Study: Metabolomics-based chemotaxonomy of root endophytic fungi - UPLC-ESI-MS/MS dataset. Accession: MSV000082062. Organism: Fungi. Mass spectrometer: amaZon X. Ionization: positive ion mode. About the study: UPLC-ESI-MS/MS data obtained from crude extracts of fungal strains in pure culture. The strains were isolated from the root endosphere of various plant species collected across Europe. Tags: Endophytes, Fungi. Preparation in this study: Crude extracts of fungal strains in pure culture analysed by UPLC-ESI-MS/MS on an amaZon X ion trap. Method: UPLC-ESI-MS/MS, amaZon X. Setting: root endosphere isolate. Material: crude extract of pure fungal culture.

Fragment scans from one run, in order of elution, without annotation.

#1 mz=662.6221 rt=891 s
# Mass  intensity
218.0790  7
236.1351  3
336.1544  56
337.1403  11
338.1400  5
354.1577  9
355.0995  3
449.2003  26
450.2015  8
549.2415  100
550.2258  29
551.2520  7
607.3024  2

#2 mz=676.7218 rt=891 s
# Mass  intensity
218.0740  7
232.1138  6
336.1585  70
337.1255  26
350.1699  38
351.1888  9
352.0573  5
354.1226  7
368.1729  5
449.2130  12
463.2456  24
464.2580  14
481.1745  5
549.2384  58
550.2061  23
563.2582  100
564.2701  50
565.2728  17

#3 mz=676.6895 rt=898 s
# Mass  intensity
218.1341  3
232.1093  4
336.1740  60
337.1342  18
350.1830  31
351.1717  10
354.1803  9
449.2538  12
450.1827  3
463.2469  24
464.2938  7
465.2255  3
481.2569  3
549.2938  52
550.2538  16
563.2632  100
564.2250  39
565.2370  13

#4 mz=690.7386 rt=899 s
# Mass  intensity
232.0954  10
336.1681  34
337.1294  8
350.1700  70
351.1628  18
352.1837  7
354.1402  5
368.2025  10
463.2372  29
464.2625  5
477.2493  11
563.2635  100
564.2599  50
565.2958  9
571.3259  8
577.2742  65
578.2821  30
579.2534  14

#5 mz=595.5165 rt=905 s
# Mass  intensity
213.1244  3
255.1366  28
256.1506  5
271.1651  20
272.1564  3
313.1689  100
314.1378  14
317.1406  3
422.4105  4
423.3182  3
424.3694  2
576.5770  2
578.3450  2
593.5809  3

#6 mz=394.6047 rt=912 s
# Mass  intensity
134.0930  100
135.1124  8
252.0191  3
282.2050  8
308.2172  4
322.2749  30
323.2407  51
324.2629  10
325.2426  2

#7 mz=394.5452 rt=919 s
# Mass  intensity
134.1207  42
199.1060  6
201.0799  4
211.1008  9
249.1095  4
251.1230  7
267.1556  11
268.1563  100
269.1436  38
270.1944  9
282.1638  7
283.1866  4
309.2545  5
322.2255  10
323.2444  25
335.2078  20
336.2690  8
375.2619  5

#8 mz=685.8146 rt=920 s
# Mass  intensity
196.0805  7
416.2740  3
427.2404  4
428.1786  2
527.1656  2
612.2276  4
640.2542  100
641.2605  27
642.2704  4
666.3059  3
667.0264  2
668.3265  26
669.3560  13

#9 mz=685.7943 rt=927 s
# Mass  intensity
196.1267  8
214.1225  3
427.2942  4
429.1505  3
445.0443  3
446.2672  2
612.2350  5
624.5219  2
635.3856  4
639.8114  4
640.2735  100
641.2344  37
642.2315  4
667.1564  2
667.5098  2
668.3693  34
669.2854  14
683.4338  6

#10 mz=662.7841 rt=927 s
# Mass  intensity
218.0953  6
219.1501  2
236.1353  4
336.1804  58
337.1625  18
338.1710  4
354.2046  6
355.1333  3
449.2608  21
450.2103  8
451.2547  2
495.2340  8
549.2644  100
550.2413  34
551.2708  39
552.3061  13
607.3019  56
608.2831  19

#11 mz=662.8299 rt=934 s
# Mass  intensity
218.1431  9
236.0573  3
336.1342  61
337.1666  16
338.1276  4
354.1626  11
355.1395  2
449.2717  27
450.2441  8
451.2164  2
495.2733  5
549.2405  100
550.2293  45
551.2484  15
552.2170  7
607.2753  19
608.2052  5

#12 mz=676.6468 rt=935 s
# Mass  intensity
218.1435  9
232.1202  4
336.1476  69
337.1747  16
350.1928  31
351.1190  8
354.1426  13
368.1652  7
449.2216  14
463.2417  21
464.2289  11
481.2145  4
549.2236  42
550.2423  14
551.2301  4
563.2416  100
564.2793  35
565.2302  9

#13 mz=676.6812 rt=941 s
# Mass  intensity
218.1556  7
236.1021  5
336.1672  70
337.1498  13
338.1469  5
350.1743  39
351.1324  6
354.1558  9
368.1501  5
449.2455  13
450.2809  4
463.2344  30
464.2421  11
549.2555  50
550.2378  20
563.2522  100
564.2443  44
565.1937  8

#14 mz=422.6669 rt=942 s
# Mass  intensity
126.0681  3
195.1150  2
294.3464  5
324.2961  8
332.3434  10
334.3622  47
335.2799  6
350.3253  100
351.3254  23
352.3785  4
353.3197  2
392.4223  3
394.4103  3
404.3586  7
406.3762  5

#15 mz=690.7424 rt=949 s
# Mass  intensity
232.0620  8
336.1132  33
337.1523  8
350.1945  68
351.1741  19
352.0782  5
354.1505  7
368.1807  4
463.2375  27
464.2509  9
477.2484  9
478.1616  4
563.2229  100
564.2441  31
565.2290  10
577.2433  71
578.2164  26
579.2327  5

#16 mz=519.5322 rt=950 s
# Mass  intensity
178.1269  6
237.1022  7
296.3159  9
324.3066  19
325.3016  5
352.3574  3
392.4527  6
418.4506  19
419.3972  6
448.4031  4
474.2632  3
477.3352  14
478.2321  6
486.3215  4
500.4035  6
501.4022  100
502.4115  50
503.4398  11

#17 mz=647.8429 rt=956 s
# Mass  intensity
223.1746  5
239.1702  5
241.1823  6
253.1329  5
259.1734  8
293.1706  5
331.2218  8
349.2379  14
350.2355  5
367.2383  90
368.2205  19
385.2623  9
389.3276  5
611.3984  15
612.3566  9
629.4221  100
630.4257  36
631.3964  8

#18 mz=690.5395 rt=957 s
# Mass  intensity
232.1077  12
336.1426  27
337.1443  12
350.1641  75
351.1362  19
368.2188  11
408.2744  11
410.3124  11
463.2477  30
477.2306  12
563.2333  100
564.2424  33
577.2551  61
578.2855  18
579.3285  13
670.4068  34
671.4562  14
688.4347  21

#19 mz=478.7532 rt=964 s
# Mass  intensity
182.1158  5
296.3300  45
297.3288  12
404.3471  6
460.4158  100
461.3938  37
462.3749  10

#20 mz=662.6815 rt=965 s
# Mass  intensity
218.1481  8
236.1031  3
336.1609  61
337.2056  16
354.1965  9
449.2037  21
450.1760  7
549.2509  100
550.2340  36
551.1904  5

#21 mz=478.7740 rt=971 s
# Mass  intensity
182.1248  4
296.3242  35
297.3347  9
338.3235  3
376.3595  2
404.3124  4
406.3625  4
410.3603  7
420.4384  2
448.4253  2
460.4021  100
461.3788  28
462.4489  13

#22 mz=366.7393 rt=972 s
# Mass  intensity
109.1439  4
128.1637  2
294.2713  75
295.3225  13
296.3283  28
338.3638  49
339.3333  11
348.3609  100
349.3263  19
350.2897  4

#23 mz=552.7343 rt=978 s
# Mass  intensity
186.0683  15
213.0865  8
217.0946  12
229.0501  54
230.0722  14
241.0778  11
242.0057  10
256.0919  54
257.0612  100
258.0774  13
259.0652  8
480.1922  6
495.2510  5
519.3309  5
520.3467  5
534.4175  7
535.2828  10
536.3064  11

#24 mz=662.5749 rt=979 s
# Mass  intensity
218.1312  9
236.0787  4
336.1635  57
337.1566  18
354.1558  7
449.2120  25
450.2019  8
468.2906  2
549.2454  100
550.2207  35
551.2753  5

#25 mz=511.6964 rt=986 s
# Mass  intensity
296.3380  34
297.3116  6
425.3810  12
426.3484  5
443.3613  100
444.3563  36
445.3505  6
493.3510  7

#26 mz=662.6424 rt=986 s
# Mass  intensity
218.0750  7
236.1857  4
336.1330  64
337.1314  18
354.1345  7
449.2431  25
450.2529  10
549.2424  100
550.2422  41
551.2421  8
618.3340  3

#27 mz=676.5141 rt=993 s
# Mass  intensity
218.1197  8
336.1524  61
337.1989  10
338.1911  5
350.1934  29
351.1435  6
352.2166  4
354.1450  7
368.1785  5
449.2061  14
450.2417  6
463.1971  21
464.2561  6
549.2521  47
550.2870  14
563.2336  100
564.2487  33
565.2385  7

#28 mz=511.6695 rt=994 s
# Mass  intensity
283.1543  3
296.3363  27
297.3194  5
327.1696  3
411.3907  2
425.4057  15
426.3184  3
443.3397  100
444.3689  29
445.2945  3
480.3584  2
493.3553  9
494.4105  3
495.3152  4

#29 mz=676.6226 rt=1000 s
# Mass  intensity
218.1601  6
232.1177  4
336.1467  56
337.1530  13
338.1582  3
350.1545  28
351.1838  5
354.1899  9
368.1440  4
449.2224  8
450.2305  5
463.2671  21
464.2152  8
549.2530  42
550.2042  15
563.2434  100
564.2615  34
565.2737  7

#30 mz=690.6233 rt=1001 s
# Mass  intensity
232.0926  8
250.1180  4
296.3012  4
336.1424  28
337.1418  13
350.1721  66
351.1465  16
368.1598  9
463.2506  25
464.2453  5
477.2463  7
478.1650  4
563.2545  100
564.2289  34
565.2448  7
577.2468  53
578.2249  18
579.2545  7

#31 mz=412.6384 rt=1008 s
# Mass  intensity
126.1129  10
280.3080  25
281.2629  11
306.3006  11
308.3049  100
309.3285  28
322.1917  8
324.2536  14
337.3534  7
338.2266  6
348.3550  21
354.2992  29
355.2647  16
364.3494  27
365.3055  6
366.3691  16
394.3481  18
395.3850  8

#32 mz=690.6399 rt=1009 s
# Mass  intensity
232.0809  12
296.2870  5
336.1307  26
337.1522  7
350.1516  50
351.1392  15
352.1523  6
368.1779  5
463.2607  23
464.2504  8
477.2453  10
478.2467  5
563.2722  100
564.2493  38
565.2444  7
577.2719  47
578.2936  16
579.2424  7

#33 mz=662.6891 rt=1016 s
# Mass  intensity
218.1324  7
236.1129  2
336.1365  58
337.1622  19
338.1868  2
354.1342  11
449.2345  26
450.2185  8
451.2457  2
467.2108  2
549.2522  100
550.2109  38
551.2377  11

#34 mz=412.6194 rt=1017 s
# Mass  intensity
126.0986  21
280.2693  29
296.3473  37
297.3235  9
308.3266  100
309.3501  24
322.1708  7
324.2863  13
336.2534  19
338.3428  19
348.3222  15
354.2951  25
364.3067  10
366.3698  74
367.3349  11
382.4312  9
394.3687  24
395.3383  9

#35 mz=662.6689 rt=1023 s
# Mass  intensity
218.0898  7
336.1616  62
337.1486  17
354.1691  7
449.1971  24
450.2563  9
451.1963  2
549.2475  100
550.2346  32
551.2667  9

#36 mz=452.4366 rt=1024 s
# Mass  intensity
156.0778  12
296.3381  27
312.3885  11
322.2943  10
324.3315  61
338.3199  15
350.3303  21
352.3625  9
366.3022  11
380.4204  33
381.3421  18
394.3673  7
406.3955  27
408.4415  7
434.3767  100
435.4127  31
436.3340  13
450.3182  22

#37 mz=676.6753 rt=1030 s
# Mass  intensity
218.1359  8
232.1338  5
336.1530  53
337.1285  15
350.1795  33
351.1934  11
352.2003  5
354.1675  7
449.2442  10
450.2798  4
463.2404  23
464.2686  9
549.2456  47
550.2685  18
551.2258  4
563.2473  100
564.2383  33
565.2554  10

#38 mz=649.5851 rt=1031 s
# Mass  intensity
223.1447  4
241.1308  6
253.2035  5
255.2361  5
257.0749  7
259.1325  7
265.1522  5
275.1260  4
293.1932  5
331.2414  7
349.2096  18
350.2617  6
367.2220  100
368.2264  24
385.2376  9
613.4190  11
631.4560  71
632.4017  28

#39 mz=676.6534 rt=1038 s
# Mass  intensity
218.1234  10
232.1173  6
336.1422  75
337.1084  18
338.1660  5
350.1722  37
351.2166  7
354.1375  8
368.2147  7
449.1873  10
450.1837  5
463.1886  24
464.2533  10
549.2387  56
550.2358  11
563.2304  100
564.2603  41
565.2598  10

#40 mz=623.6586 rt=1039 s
# Mass  intensity
223.1528  12
225.1802  5
241.1294  4
255.1319  6
259.1786  8
279.1479  10
283.1691  5
349.2267  30
350.2679  10
367.2348  100
368.1979  17
385.2495  14
587.4196  5
595.4834  6
604.5187  5
605.4118  67
606.4347  17
607.4584  7

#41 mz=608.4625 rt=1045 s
# Mass  intensity
284.2683  4
292.2311  5
294.2220  4
296.3489  69
297.3218  13
312.2419  4
338.2656  6
562.5474  13
563.4672  4
578.5177  6
580.5420  100
581.5308  42
582.5564  8
588.4778  39
589.5211  12
590.4548  65
591.4893  28
606.4412  5

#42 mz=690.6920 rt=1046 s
# Mass  intensity
232.1366  15
336.1638  40
337.1804  8
350.1649  85
351.1719  20
368.1535  9
463.2621  30
464.1992  6
477.2570  13
563.2625  100
564.2466  43
565.2132  11
577.2475  65
578.2628  28
579.2504  9
643.2674  9
671.3839  10
672.4846  9

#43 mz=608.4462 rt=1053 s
# Mass  intensity
248.1942  4
296.3447  75
297.3522  15
312.2312  8
562.6122  12
563.5851  13
572.6027  6
574.4130  5
580.5311  100
581.4882  31
582.5881  8
586.7878  4
588.4476  17
589.4620  20
590.5258  53
591.5297  32
592.5045  10
606.4631  11

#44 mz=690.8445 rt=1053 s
# Mass  intensity
232.0670  10
296.3240  78
336.1715  37
350.1688  53
351.1702  17
368.1657  11
463.2462  25
464.3250  7
477.2801  10
478.1968  6
563.2006  100
564.2449  36
565.2604  8
577.2411  51
578.3035  26
579.2272  10
674.4282  6
674.6250  14

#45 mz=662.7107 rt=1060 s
# Mass  intensity
218.1009  7
219.0576  2
236.1202  4
336.1420  62
337.1520  18
338.1985  3
354.1574  8
355.1394  2
449.2198  27
450.2219  10
467.2800  3
549.2642  100
550.2388  34
551.2118  12
552.2976  3
607.2992  13

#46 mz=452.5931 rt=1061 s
# Mass  intensity
269.1093  4
296.3409  5
324.2859  100
325.3290  26
326.3246  4
338.3741  6
339.2570  5
352.2703  3
366.2855  64
367.3298  21
380.3825  92
381.3870  15
422.0588  6
422.3690  4
433.4676  11
434.3550  4
435.2506  5
450.8328  6

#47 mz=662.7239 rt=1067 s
# Mass  intensity
218.1130  7
336.1657  61
337.1619  15
338.1531  3
354.1903  6
355.1255  3
449.2202  27
450.1747  11
549.2261  100
550.2234  30
551.2070  18
552.2051  4
607.2874  18
608.2853  5

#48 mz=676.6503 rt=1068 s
# Mass  intensity
218.1243  8
232.1621  4
336.1647  64
337.1592  16
350.1557  29
351.1503  7
352.2455  5
354.1812  11
368.1504  7
449.2397  12
450.2717  3
463.2540  37
464.2193  8
549.2399  41
550.2363  17
563.2505  100
564.2427  32
565.2175  8

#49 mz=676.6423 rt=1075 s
# Mass  intensity
218.1145  4
232.1475  4
336.1566  51
337.1867  13
350.1797  30
351.2186  7
354.1873  7
368.1571  5
449.2578  12
450.2503  4
463.2935  20
464.2679  8
549.2501  48
550.2424  16
551.3092  3
563.2362  100
564.2471  27
565.2285  8

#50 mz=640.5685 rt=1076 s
# Mass  intensity
186.1212  4
196.1023  100
197.1328  14
214.1179  48
215.0809  8
314.1079  5
344.0122  2
399.1548  3
427.1697  24
428.1926  5
444.8247  3
445.1912  8
527.2523  38
528.2316  13
537.2104  2
612.2727  17
613.3678  4
634.2673  2

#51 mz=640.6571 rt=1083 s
# Mass  intensity
186.1140  7
196.1285  100
197.1450  16
214.1601  53
215.0891  7
268.1926  3
314.1535  6
344.0377  5
414.1667  4
427.2188  35
428.1871  8
527.2263  38
528.2756  10
597.1794  2
612.2635  22
613.2225  3
622.1871  3
624.1982  3

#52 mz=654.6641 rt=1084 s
# Mass  intensity
196.1335  77
197.1298  12
210.1455  100
211.0998  11
214.1334  37
215.1383  7
228.1107  24
427.2687  12
441.2227  24
527.2228  16
528.2637  7
541.2550  24
542.2368  11
552.7007  6
553.6394  7
626.2828  22
627.2795  7
645.7095  6

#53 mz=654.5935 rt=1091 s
# Mass  intensity
186.0944  8
196.1361  83
210.1320  100
211.1526  10
214.1345  60
228.1469  25
427.2215  18
441.2745  26
442.2413  7
527.2335  21
528.2034  8
541.2701  34
542.2772  15
552.7061  95
553.7063  38
554.7319  13
626.2273  16
627.2230  8

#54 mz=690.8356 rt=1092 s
# Mass  intensity
218.1227  6
232.1041  9
336.1540  48
337.2192  13
350.1299  74
351.1330  26
354.1723  8
368.1776  15
463.2888  20
464.1838  6
477.2469  12
563.2312  100
564.2331  54
565.2480  8
577.2314  74
578.2917  20
579.3463  6
597.9037  8

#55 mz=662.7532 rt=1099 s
# Mass  intensity
218.1174  9
236.0699  3
336.1436  57
337.1522  14
338.1554  4
354.1598  10
355.1097  3
449.1938  26
450.2316  7
495.2544  5
549.2540  100
550.2780  30
551.2302  37
552.2726  14
607.2954  52
608.3009  14
647.3066  8
648.3243  4

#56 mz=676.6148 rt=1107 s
# Mass  intensity
218.0716  5
232.1028  6
336.1623  63
337.1418  16
338.1601  3
350.1923  36
351.1678  8
354.1630  10
368.1872  3
449.2648  9
463.2425  27
464.2458  11
549.2393  58
550.2512  14
563.2527  100
564.2467  29
565.1960  9
655.2720  3

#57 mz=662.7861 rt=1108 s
# Mass  intensity
218.0711  7
336.1576  64
337.1607  19
354.1948  8
355.1494  3
449.2316  30
450.2088  12
467.1910  3
495.2524  12
496.3060  4
549.2627  100
550.2454  31
551.2633  38
552.2466  12
607.2932  65
608.3030  15
647.3348  15
648.3621  7

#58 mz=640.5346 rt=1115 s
# Mass  intensity
186.1051  6
196.1254  100
197.1701  14
214.0959  45
215.1014  5
314.2383  7
398.4877  2
427.2243  27
428.2200  10
445.1947  3
446.1918  2
527.2355  34
528.2374  15
612.2801  21
613.2197  7
614.2261  4
622.2416  2

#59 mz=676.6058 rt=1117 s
# Mass  intensity
218.0958  5
232.1171  5
336.1534  57
337.1682  18
350.1550  30
351.1144  9
352.1534  4
354.0971  9
449.2428  12
450.2275  7
463.2132  27
464.2109  5
549.2330  55
550.1985  16
563.2086  100
564.2479  47
565.1978  13
657.2874  4

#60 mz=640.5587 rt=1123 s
# Mass  intensity
186.1317  6
196.0855  100
197.1462  14
214.1178  56
215.1316  7
268.2003  4
314.1912  3
427.2337  24
428.2150  8
445.1248  4
527.2227  28
528.1234  6
528.2787  4
529.2434  2
565.5424  2
592.5518  4
612.2419  14
613.3120  5

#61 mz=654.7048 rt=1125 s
# Mass  intensity
196.1100  85
197.1316  11
210.1543  100
211.1607  11
214.1269  46
215.0984  9
228.0919  18
427.2175  13
441.2333  27
442.2117  10
527.2366  19
541.2429  30
542.2763  12
552.6830  17
553.6758  30
554.7245  7
626.2943  24
627.3148  8

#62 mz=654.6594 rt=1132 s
# Mass  intensity
196.1544  76
210.1571  100
211.1529  12
214.1401  46
215.1461  7
228.1390  24
427.2577  15
441.2630  24
442.2626  7
445.2180  5
527.2244  21
528.2563  7
541.2350  31
552.6907  36
553.7169  23
554.6822  7
626.3148  24
627.3267  6

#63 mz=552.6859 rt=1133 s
# Mass  intensity
359.8526  12
361.8843  100
362.8841  20
455.3003  10
473.6896  12
475.0239  10
490.4342  12
491.4679  20
492.0241  12
492.5089  13
492.7736  10
493.1906  15
493.8942  9
494.7919  10
495.1577  10
496.0481  9
523.0740  11
523.6854  18

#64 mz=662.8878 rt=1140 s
# Mass  intensity
218.1144  6
336.1449  34
337.0820  9
338.1657  4
449.2083  15
450.1538  6
495.1792  15
496.2224  7
549.2560  70
550.2777  24
551.2472  72
552.2678  30
607.3108  100
608.2632  23
616.5135  3
647.3463  23
648.2914  6
654.3651  3

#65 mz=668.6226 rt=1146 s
# Mass  intensity
196.0948  21
200.1575  4
210.1423  100
211.0654  12
214.0685  10
215.0964  6
228.1447  40
229.1050  6
427.0432  6
441.2233  31
455.2517  6
456.1873  4
541.2883  26
542.2276  10
543.2089  7
555.2191  10
640.2828  25
652.2119  5

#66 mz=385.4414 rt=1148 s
# Mass  intensity
173.0529  6
225.1031  9
241.1394  13
253.0970  9
255.1512  7
257.1136  15
259.1448  13
268.1255  6
271.1703  8
291.1716  7
310.1340  8
325.1401  8
327.1778  10
339.3107  8
349.1563  29
355.1801  11
367.2408  100
368.2144  19

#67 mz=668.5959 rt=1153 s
# Mass  intensity
196.0603  17
196.1924  6
200.1698  12
210.1025  100
211.1167  20
214.1369  25
228.1045  54
229.0149  6
328.1736  6
412.9970  7
441.1515  15
441.3280  7
455.1584  14
541.2905  25
542.2717  9
555.2415  9
640.3022  16
654.3352  6

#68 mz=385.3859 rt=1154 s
# Mass  intensity
197.1137  7
201.1527  10
219.1380  7
235.0976  8
241.1026  8
245.0646  8
255.1662  16
257.2074  15
261.1569  8
273.1332  7
283.2111  7
327.1971  8
337.1732  13
349.2313  8
355.2118  15
356.2371  7
367.2119  100
368.2328  19

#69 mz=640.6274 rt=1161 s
# Mass  intensity
186.0184  6
196.1526  100
197.0978  13
214.1066  45
215.0562  4
314.1960  7
399.2176  3
427.2167  28
428.3148  2
445.0435  5
445.2850  2
446.1908  3
527.2508  30
528.2324  10
612.2409  16
613.2088  7
622.2679  2

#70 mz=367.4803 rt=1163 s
# Mass  intensity
178.0531  26
197.1435  22
201.1037  42
211.1134  28
223.1781  18
229.1121  17
251.1707  29
253.0082  37
253.2462  33
265.1911  19
293.1639  19
297.1685  17
303.0847  31
311.3347  16
321.2236  25
347.7098  20
349.2250  100
350.2076  40

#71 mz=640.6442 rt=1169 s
# Mass  intensity
186.1760  7
196.1260  100
197.0710  10
214.1318  42
215.0702  5
398.6790  2
427.2146  20
428.2471  5
429.1867  2
445.0657  4
527.2177  29
528.2272  12
611.9686  3
612.3159  13
613.3224  5

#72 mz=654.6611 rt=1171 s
# Mass  intensity
196.1181  73
197.1517  8
210.1308  100
211.1346  8
214.1233  58
228.1008  29
427.2347  17
428.1962  5
441.2058  27
442.2665  7
527.2292  15
528.2981  6
541.2568  33
542.2194  8
543.2646  6
626.2652  19
627.3084  11
638.1962  5
